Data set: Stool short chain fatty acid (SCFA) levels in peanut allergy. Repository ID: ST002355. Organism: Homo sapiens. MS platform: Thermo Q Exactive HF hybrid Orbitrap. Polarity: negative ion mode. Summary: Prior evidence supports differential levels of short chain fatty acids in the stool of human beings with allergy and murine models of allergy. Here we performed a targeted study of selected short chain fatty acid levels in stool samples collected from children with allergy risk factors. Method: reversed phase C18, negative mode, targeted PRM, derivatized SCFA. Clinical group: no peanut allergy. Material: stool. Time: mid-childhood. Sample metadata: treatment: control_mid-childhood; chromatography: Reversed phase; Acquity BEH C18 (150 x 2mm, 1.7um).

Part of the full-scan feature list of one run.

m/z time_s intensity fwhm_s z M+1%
254.942 433 5.7e3 33 - -
344.979 433 4.8e3 3 - -
215.868 433 2.6e4 63 - -
301.095 433 9.3e3 3 - -
199.899 433 8.7e3 2 - -
324.859 433 6.9e3 63 - -
216.966 433 6.0e3 13 - -
193.926 433 5.3e3 4 - -
154.014 433 5.1e3 17 - -
189.053 433 4.9e3 7 - -
424.819 433 8.0e3 21 - -
207.878 433 6.0e3 41 - -
364.091 433 5.1e3 2 - -
327.897 434 6.9e3 62 - -
358.861 434 5.6e3 2 - -
204.937 434 5.6e3 9 - -
199.921 434 5.4e3 12 - -
165.019 434 7.1e3 56 - -
419.067 434 3.0e4 3 1 24
317.089 434 1.8e4 3 - -
321.904 434 1.1e4 64 - -
378.215 434 6.3e3 2 - -
168.920 434 6.2e3 34 - -
267.887 434 5.5e3 6 - -
380.923 434 4.8e3 5 - -
475.860 435 6.3e3 11 - -
489.830 435 4.9e3 10 - -
239.015 435 7.4e3 63 - -
384.875 435 5.7e3 5 - -
174.914 436 2.5e4 14 - -
296.145 436 6.3e3 2 - -
198.922 436 5.1e3 11 - -
183.913 436 5.1e3 12 - -
365.889 436 1.0e4 3 - -
199.899 436 8.0e3 3 - -
278.971 436 6.3e3 51 - -
271.902 436 5.5e3 5 - -
360.975 436 6.4e3 25 - -
185.006 436 6.0e3 17 - -
387.876 436 5.0e3 2 - -
220.913 436 5.0e3 9 - -
334.881 436 4.9e3 15 - -
170.870 436 6.1e3 29 - -
301.031 436 5.9e3 15 - -
199.097 436 5.6e3 7 - -
168.002 436 5.4e3 2 - -
184.889 437 5.6e3 20 - -
444.891 437 5.1e3 1 - -
180.812 437 4.8e3 3 - -
265.890 437 1.4e4 65 - -
214.145 438 1.0e4 8 - -
382.912 438 5.2e3 6 - -
182.064 438 1.7e4 3 - -
293.885 438 1.5e4 63 - -
252.099 438 1.2e4 2 - -
377.844 438 6.2e3 38 - -
443.831 438 5.8e3 2 - -
297.153 438 5.2e3 5 - -
199.899 438 8.3e3 3 - -
272.944 438 5.5e3 14 - -
482.878 438 5.4e3 22 - -
234.052 438 2.4e4 4 - -
329.074 438 1.5e4 4 - -
294.110 438 8.1e3 3 - -
310.157 438 7.0e3 3 - -
179.046 439 1.5e4 3 - -
350.924 439 1.1e4 63 - -
276.980 439 5.7e3 18 - -
224.883 439 5.0e3 6 - -
237.956 439 5.2e3 15 - -
198.079 439 5.0e3 4 - -
204.936 439 4.8e3 6 - -
345.902 440 2.0e4 67 - -
270.949 440 5.2e3 23 - -
295.906 440 4.8e3 10 - -
296.021 440 1.4e4 2 - -
157.086 440 6.6e3 58 - -
384.875 440 6.2e3 1 - -
290.949 440 5.5e3 8 - -
453.927 440 5.0e3 4 - -
169.086 440 5.0e3 5 - -
264.935 440 1.7e4 65 - -
300.074 440 1.6e4 3 - -
323.040 440 1.4e4 3 - -
317.892 440 5.9e3 33 - -
401.999 440 5.6e3 1 - -
216.937 440 4.8e3 24 - -
161.893 440 4.8e3 7 - -
391.971 441 5.7e3 2 - -
292.094 441 4.9e3 3 - -
199.899 441 1.1e4 3 - -
334.068 442 6.8e3 2 - -
173.118 442 4.8e3 2 - -
425.168 442 7.6e3 4 - -
256.937 442 5.4e3 38 - -
339.911 442 8.5e3 16 - -
284.932 442 6.4e3 16 - -
243.124 442 5.2e3 14 - -
396.208 443 7.9e3 2 - -
384.875 443 4.9e3 5 - -
